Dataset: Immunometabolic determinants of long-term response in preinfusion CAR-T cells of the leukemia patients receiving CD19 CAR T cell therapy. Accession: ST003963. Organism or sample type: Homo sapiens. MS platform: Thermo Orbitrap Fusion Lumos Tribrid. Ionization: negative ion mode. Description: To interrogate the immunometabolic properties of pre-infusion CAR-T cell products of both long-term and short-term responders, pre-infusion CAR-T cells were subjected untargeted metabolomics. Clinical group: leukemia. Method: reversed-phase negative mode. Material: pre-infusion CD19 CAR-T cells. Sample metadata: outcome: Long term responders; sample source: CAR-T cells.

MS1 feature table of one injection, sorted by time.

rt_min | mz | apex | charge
11.77 | 128.997 | 1.4e5 | -
11.77 | 321.018 | 1.4e5 | -
11.77 | 579.011 | 1.4e5 | -
11.77 | 235.000 | 1.3e5 | -
11.77 | 206.987 | 1.2e5 | -
11.77 | 232.985 | 1.2e5 | -
11.77 | 603.012 | 1.1e5 | -
11.77 | 577.014 | 1.1e5 | -
11.77 | 120.991 | 8.8e4 | -
11.78 | 250.995 | 3.9e5 | -
11.78 | 369.000 | 3.6e5 | -
11.78 | 260.983 | 3.4e5 | -
11.78 | 278.974 | 3.3e5 | -
11.78 | 383.015 | 2.6e5 | -
11.78 | 220.985 | 2.5e5 | -
11.78 | 283.002 | 2.5e5 | -
11.78 | 318.984 | 2.5e5 | -
11.78 | 161.011 | 2.4e5 | -
11.78 | 118.005 | 2.4e5 | -
11.78 | 465.001 | 2.2e5 | -
11.78 | 355.021 | 2.1e5 | -
11.78 | 563.017 | 2.0e5 | -
11.78 | 363.009 | 2.0e5 | -
11.78 | 161.914 | 1.8e5 | -
11.78 | 223.000 | 1.8e5 | -
11.78 | 355.002 | 1.7e5 | -
11.78 | 364.988 | 1.6e5 | -
11.78 | 314.991 | 1.6e5 | -
11.78 | 387.009 | 1.6e5 | -
11.78 | 248.997 | 1.4e5 | -
11.78 | 409.013 | 1.4e5 | -
11.78 | 474.985 | 1.2e5 | -
11.78 | 623.019 | 1.2e5 | -
11.78 | 345.017 | 1.1e5 | -
11.78 | 252.991 | 1.1e5 | -
11.78 | 331.022 | 1.0e5 | -
11.78 | 190.980 | 8.4e4 | -
11.79 | 399.010 | 3.0e5 | -
11.79 | 339.009 | 3.0e5 | -
11.79 | 236.980 | 2.8e5 | -
